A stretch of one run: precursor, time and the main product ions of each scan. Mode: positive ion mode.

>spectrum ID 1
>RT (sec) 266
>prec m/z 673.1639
(102.069, 21)
(117.086, 18)
(124.083, 41)
(133.085, 35)
(144.068, 17)
(146.098, 15)
(168.089, 19)
(177.108, 100)
(214.049, 19)
(221.141, 20)
(263.979, 19)
(265.173, 18)
(272.884, 13)
(276.152, 16)
(442.273, 13)
(457.016, 15)
(481.256, 17)
(540.688, 18)
(585.181, 14)
(602.993, 14)
(603.024, 15)
(625.043, 24)

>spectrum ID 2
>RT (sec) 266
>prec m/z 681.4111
(133.081, 35)
(133.088, 34)
(144.080, 17)
(155.098, 17)
(166.083, 34)
(168.112, 19)
(175.095, 42)
(177.109, 100)
(190.125, 19)
(199.114, 17)
(210.111, 14)
(221.107, 26)
(243.115, 15)
(243.147, 13)
(262.879, 14)
(265.164, 14)
(485.285, 14)
(499.995, 15)
(506.030, 14)
(622.045, 15)
(644.007, 16)
(657.373, 14)

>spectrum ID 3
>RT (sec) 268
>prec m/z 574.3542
(99.984, 7)
(102.065, 8)
(117.090, 9)
(124.080, 12)
(133.086, 100)
(135.087, 7)
(146.095, 16)
(168.109, 11)
(175.095, 12)
(177.109, 62)
(188.100, 14)
(221.144, 7)
(265.161, 10)
(341.233, 7)
(365.137, 7)
(394.209, 8)
(427.214, 7)
(447.244, 8)
(455.235, 7)
(481.253, 14)
(516.285, 8)
(572.066, 13)

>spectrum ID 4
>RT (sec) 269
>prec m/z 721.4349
(102.068, 57)
(117.089, 38)
(124.082, 42)
(133.085, 100)
(133.148, 15)
(155.097, 28)
(164.102, 20)
(166.089, 19)
(177.113, 93)
(178.115, 20)
(179.132, 18)
(199.122, 34)
(232.127, 17)
(263.149, 15)
(265.037, 15)
(307.177, 16)
(328.157, 13)
(358.970, 15)
(419.223, 16)
(554.891, 13)
(569.309, 13)
(598.939, 14)

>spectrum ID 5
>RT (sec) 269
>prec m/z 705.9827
(124.077, 19)
(133.052, 22)
(133.082, 17)
(135.084, 18)
(166.090, 24)
(168.116, 17)
(177.113, 19)
(196.087, 19)
(209.104, 16)
(224.928, 15)
(261.139, 20)
(280.085, 17)
(286.877, 17)
(375.207, 13)
(510.777, 15)
(527.277, 14)
(540.014, 21)
(601.484, 13)
(602.032, 27)
(638.578, 16)
(644.017, 100)
(696.951, 17)

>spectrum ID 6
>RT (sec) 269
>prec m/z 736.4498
(116.069, 16)
(117.084, 21)
(124.082, 16)
(131.066, 23)
(133.084, 100)
(134.088, 14)
(168.105, 23)
(175.091, 11)
(176.111, 13)
(177.110, 91)
(188.100, 15)
(190.116, 12)
(199.122, 22)
(209.111, 14)
(221.134, 15)
(239.150, 16)
(265.166, 22)
(320.200, 22)
(353.206, 14)
(392.753, 12)
(425.128, 14)
(623.644, 14)

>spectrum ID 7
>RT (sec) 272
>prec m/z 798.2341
(102.066, 16)
(113.062, 10)
(133.087, 100)
(144.079, 15)
(146.090, 13)
(155.096, 16)
(168.105, 17)
(175.096, 24)
(177.109, 47)
(199.121, 15)
(210.117, 10)
(223.103, 10)
(261.138, 11)
(268.183, 13)
(381.198, 11)
(473.199, 12)
(573.361, 11)
(602.105, 10)
(632.932, 10)
(644.028, 23)
(645.347, 11)
(777.758, 10)

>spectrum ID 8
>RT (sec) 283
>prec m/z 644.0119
(125.989, 12)
(133.088, 38)
(167.933, 16)
(177.112, 9)
(261.104, 8)
(271.018, 9)
(378.959, 8)
(381.812, 8)
(394.968, 8)
(455.987, 9)
(466.016, 8)
(540.006, 20)
(541.002, 8)
(570.125, 11)
(580.911, 10)
(583.020, 13)
(601.972, 16)
(602.020, 100)
(603.058, 10)
(623.828, 11)
(639.933, 9)
(644.010, 46)

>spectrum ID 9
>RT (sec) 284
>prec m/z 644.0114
(204.953, 8)
(321.034, 11)
(322.829, 9)
(348.956, 7)
(396.993, 10)
(408.805, 12)
(415.195, 8)
(418.021, 11)
(429.860, 7)
(435.982, 7)
(454.977, 7)
(471.155, 8)
(512.017, 12)
(518.011, 17)
(539.980, 8)
(602.020, 42)
(603.025, 7)
(622.019, 14)
(631.010, 7)
(639.982, 15)
(641.420, 8)
(644.009, 100)

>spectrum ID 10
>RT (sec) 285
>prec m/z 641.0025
(125.979, 28)
(133.086, 28)
(146.093, 28)
(168.003, 21)
(175.102, 23)
(309.990, 23)
(319.989, 19)
(349.191, 23)
(354.879, 21)
(390.932, 19)
(414.001, 16)
(447.775, 15)
(501.075, 17)
(512.891, 21)
(512.962, 21)
(516.882, 20)
(529.883, 20)
(530.001, 15)
(545.022, 25)
(583.324, 22)
(602.024, 100)
(603.029, 21)

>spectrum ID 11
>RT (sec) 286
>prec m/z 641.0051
(98.099, 12)
(115.075, 10)
(119.991, 11)
(188.915, 9)
(221.135, 7)
(248.151, 6)
(319.988, 13)
(397.013, 10)
(415.012, 11)
(477.996, 6)
(507.772, 7)
(519.123, 6)
(540.002, 7)
(542.004, 8)
(548.114, 7)
(552.050, 7)
(579.244, 9)
(593.203, 8)
(602.028, 100)
(603.001, 8)
(603.042, 8)
(622.093, 13)

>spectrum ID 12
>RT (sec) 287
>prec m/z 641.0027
(116.092, 19)
(134.014, 20)
(190.153, 22)
(215.100, 13)
(274.924, 11)
(339.170, 10)
(399.015, 14)
(409.147, 17)
(413.973, 9)
(459.169, 13)
(467.130, 9)
(480.719, 17)
(497.015, 10)
(509.024, 11)
(510.971, 10)
(511.670, 12)
(521.008, 10)
(540.007, 13)
(558.014, 16)
(602.027, 100)
(603.013, 23)
(620.992, 18)

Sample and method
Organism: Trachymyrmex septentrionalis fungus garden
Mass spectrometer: maXis
Sample: material: fungus garden; extract: DCM:MeOH 2:1; method: C18 UHPLC, maXis Q-TOF ESI
Project: 20180213 NSF FGA metadata MassIVE
